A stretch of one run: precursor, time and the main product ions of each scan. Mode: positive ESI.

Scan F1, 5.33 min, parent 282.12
# m/z;相対強度
258.9678;1000
257.9672;796
234.9510;697
259.9656;583
235.9488;469
150.0774;354
258.9373;348
217.9521;292
216.9510;285
236.9509;270
218.9492;229
84.9595;216
114.9614;183
178.0389;161

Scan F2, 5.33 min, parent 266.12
# m/z;相対強度
164.0497;1000
219.9842;703
219.0918;602
200.0768;404
144.0632;377
206.0345;303
220.9819;262
218.9833;257
220.9063;229
201.0794;218
84.9598;213
220.0758;213
202.8949;165
249.1023;163

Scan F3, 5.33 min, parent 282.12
# m/z;相対強度
258.9677;1000
234.9508;860
257.9674;856
259.9651;530
235.9496;476
150.0775;435
236.9472;383
258.9374;284
216.9515;267
218.9476;250
217.9532;241
84.9597;240
114.9614;170
178.0385;167

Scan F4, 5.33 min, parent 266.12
# m/z;相対強度
164.0498;1000
219.9841;635
200.0767;454
219.0924;391
144.0632;353
206.0333;305
220.9806;270
201.0801;217
91.0542;216
218.9834;197
181.0765;194
182.0602;165
202.8951;157
220.0767;147

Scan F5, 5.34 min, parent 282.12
# m/z;相対強度
258.9676;1000
257.9673;770
234.9512;719
259.9651;578
235.9495;453
258.9372;334
236.9482;296
216.9512;293
150.0775;291
84.9598;206
217.9520;199
218.9488;194
178.0388;188
114.9616;147

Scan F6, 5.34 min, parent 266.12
# m/z;相対強度
164.0498;1000
219.9843;672
144.0629;501
200.0768;499
219.0920;492
91.0543;321
201.0799;320
206.0333;314
218.9835;304
220.9817;280
220.0756;241
224.8956;238
220.9063;232
182.0601;213

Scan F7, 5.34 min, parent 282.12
# m/z;相対強度
258.9677;1000
257.9675;825
234.9507;748
259.9651;542
235.9494;452
258.9370;319
150.0774;304
236.9499;236
216.9505;212
218.9480;203
178.0386;186
217.9518;180
84.9597;172
240.9248;168

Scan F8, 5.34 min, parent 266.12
# m/z;相対強度
164.0498;1000
219.9839;570
219.0919;495
200.0769;372
144.0632;360
91.0541;344
206.0339;333
220.9819;280
218.9829;243
181.0766;230
249.1019;192
201.0784;178
198.9892;173
224.8963;167

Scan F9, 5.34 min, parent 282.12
# m/z;相対強度
258.9678;1000
257.9677;677
234.9510;524
259.9659;471
235.9503;400
258.9373;286
217.9516;275
218.9487;260
236.9505;247
150.0775;245
216.9509;189
178.0390;187
84.9598;180
232.9279;155

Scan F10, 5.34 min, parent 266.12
# m/z;相対強度
164.0497;1000
219.9839;697
219.0919;523
200.0767;443
91.0542;381
201.0792;289
206.0342;288
144.0632;269
220.9818;242
181.0767;236
220.9056;228
71.0493;183
220.0764;169
218.9836;160

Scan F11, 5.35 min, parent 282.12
# m/z;相対強度
258.9676;1000
234.9507;680
257.9678;676
259.9657;577
235.9487;492
258.9372;370
150.0777;312
236.9514;302
217.9526;269
216.9507;255
218.9489;244
84.9596;198
114.9612;188
178.0385;172

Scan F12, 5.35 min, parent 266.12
# m/z;相対強度
164.0498;1000
219.9843;679
219.0914;609
91.0542;523
200.0769;485
206.0335;394
144.0634;352
201.0792;318
218.9836;279
220.9824;234
220.9061;204
181.0760;204
220.0758;189
224.8965;189

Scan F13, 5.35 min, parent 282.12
# m/z;相対強度
258.9677;1000
234.9509;778
257.9672;727
259.9650;567
235.9486;443
258.9366;366
216.9507;324
150.0777;305
236.9472;281
218.9479;265
217.9523;242
84.9598;184
114.9613;162
178.0388;151

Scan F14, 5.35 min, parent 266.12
# m/z;相対強度
164.0496;1000
219.9839;697
219.0919;564
91.0544;467
144.0632;385
200.0771;377
206.0338;302
220.9059;295
218.9835;295
201.0803;270
220.9823;256
181.0767;247
182.0609;209
136.1121;204

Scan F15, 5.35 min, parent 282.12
# m/z;相対強度
258.9678;1000
257.9677;822
234.9507;607
259.9656;509
235.9495;474
258.9374;335
217.9518;313
236.9503;305
216.9516;267
150.0772;265
218.9476;253
84.9599;202
232.9281;167
114.9613;144

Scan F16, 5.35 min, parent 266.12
# m/z;相対強度
164.0497;1000
219.9839;839
219.0916;536
200.0768;468
91.0542;432
206.0336;410
144.0631;401
201.0795;315
220.9062;277
220.9814;240
202.8955;233
220.0764;218
218.9839;204
71.0492;198

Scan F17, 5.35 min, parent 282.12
# m/z;相対強度
258.9675;1000
257.9672;724
234.9510;633
259.9661;471
235.9481;353
217.9521;322
258.9370;317
216.9515;258
236.9523;251
218.9498;194
178.0387;189
114.9614;182
150.0775;155
84.9596;143

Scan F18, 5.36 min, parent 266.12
# m/z;相対強度
164.0498;1000
219.9839;631
91.0542;455
219.0915;440
200.0766;434
144.0631;403
201.0792;338
206.0333;324
220.9058;285
218.9833;252
220.9816;250
202.8953;225
220.0755;214
136.1120;209

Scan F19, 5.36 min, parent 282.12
# m/z;相対強度
258.9676;1000
257.9677;777
234.9507;724
259.9652;529
235.9499;429
258.9367;295
236.9475;275
217.9525;265
150.0774;244
218.9492;241
84.9597;217
216.9523;194
232.9283;139
178.0387;136

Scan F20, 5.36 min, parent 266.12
# m/z;相対強度
164.0497;1000
219.9841;665
219.0916;400
91.0541;390
200.0764;372
144.0631;344
206.0337;258
218.9840;220
220.9060;220
202.8956;216
201.0794;205
71.0493;200
182.0606;190
181.0763;173

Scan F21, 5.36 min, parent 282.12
# m/z;相対強度
258.9678;1000
234.9507;647
257.9678;623
259.9653;557
235.9494;502
236.9508;321
217.9522;312
258.9376;289
218.9482;273
216.9507;265
150.0775;219
232.9281;160
178.0387;143
84.9597;142

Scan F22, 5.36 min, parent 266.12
# m/z;相対強度
164.0497;1000
219.9845;623
219.0920;568
200.0768;393
206.0337;340
144.0632;337
220.9819;298
91.0541;248
201.0795;245
181.0762;229
218.9834;216
220.9059;195
202.8954;147
220.0771;143

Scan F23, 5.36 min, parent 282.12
# m/z;相対強度
258.9677;1000
257.9673;556
234.9507;531
259.9657;519
235.9489;377
236.9505;352
258.9372;301
218.9484;263
217.9523;241
150.0778;229
216.9504;175
84.9597;163
178.0386;146
114.9611;111

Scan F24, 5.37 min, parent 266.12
# m/z;相対強度
164.0497;1000
219.9839;838
219.0919;599
200.0768;396
206.0330;386
201.0797;371
144.0633;350
91.0543;294
220.9816;278
220.9065;276
218.9834;251
84.9597;214
202.8954;204
224.8959;193

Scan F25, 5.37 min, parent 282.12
# m/z;相対強度
258.9678;1000
257.9673;866
234.9507;708
259.9658;533
235.9493;446
258.9373;404
236.9508;295
217.9525;270
150.0779;229
218.9484;226
178.0394;224
216.9498;191
84.9597;169
114.9614;147

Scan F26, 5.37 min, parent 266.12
# m/z;相対強度
164.0497;1000
219.0915;613
219.9842;599
144.0631;448
200.0771;409
206.0338;297
218.9838;282
220.9816;262
201.0797;235
224.8963;216
220.0765;213
220.9062;203
91.0544;182
233.9154;182

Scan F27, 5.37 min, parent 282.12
# m/z;相対強度
258.9678;1000
257.9673;765
234.9510;644
259.9649;556
235.9496;444
236.9505;340
258.9371;293
218.9476;245
150.0773;223
217.9524;217
216.9503;195
232.9278;189
178.0390;180
84.9599;162

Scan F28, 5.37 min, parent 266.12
# m/z;相対強度
164.0495;1000
219.9839;566
219.0919;558
144.0630;452
200.0767;448
206.0338;383
201.0792;298
220.9814;291
218.9833;275
91.0543;261
202.8960;219
220.9064;206
181.0766;200
84.9597;185

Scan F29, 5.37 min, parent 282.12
# m/z;相対強度
258.9677;1000
257.9674;738
234.9507;539
259.9655;536
235.9496;466
258.9370;327
217.9522;300
216.9510;260
236.9483;244
218.9481;214
84.9597;195
150.0777;181
178.0390;170
212.0170;133

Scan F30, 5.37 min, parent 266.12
# m/z;相対強度
164.0497;1000
219.9841;762
219.0920;660
206.0342;433
144.0631;395
200.0762;392
218.9824;298
201.0791;270
220.9822;246
220.9063;221
202.8954;219
224.8965;177
220.0769;176
182.0604;169

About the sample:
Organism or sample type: Escherichia coli
Mass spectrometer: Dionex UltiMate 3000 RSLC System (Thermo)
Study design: Genomic DNA from E. coli with (Dam+) or without (Dam-) adenine methyltransferase and from Xenopus laevis testes was analysed for N6-methyl-deoxyadenosine. Water controls and deoxyadenosine and methyl-deoxyadenosine standards were included.
Material: genomic DNA
Project: MetaboLights MTBLS276 - GNPS "Diversity in DNA: Identification of methylated deoxyadenosines in higher eukaryotes"
Tags: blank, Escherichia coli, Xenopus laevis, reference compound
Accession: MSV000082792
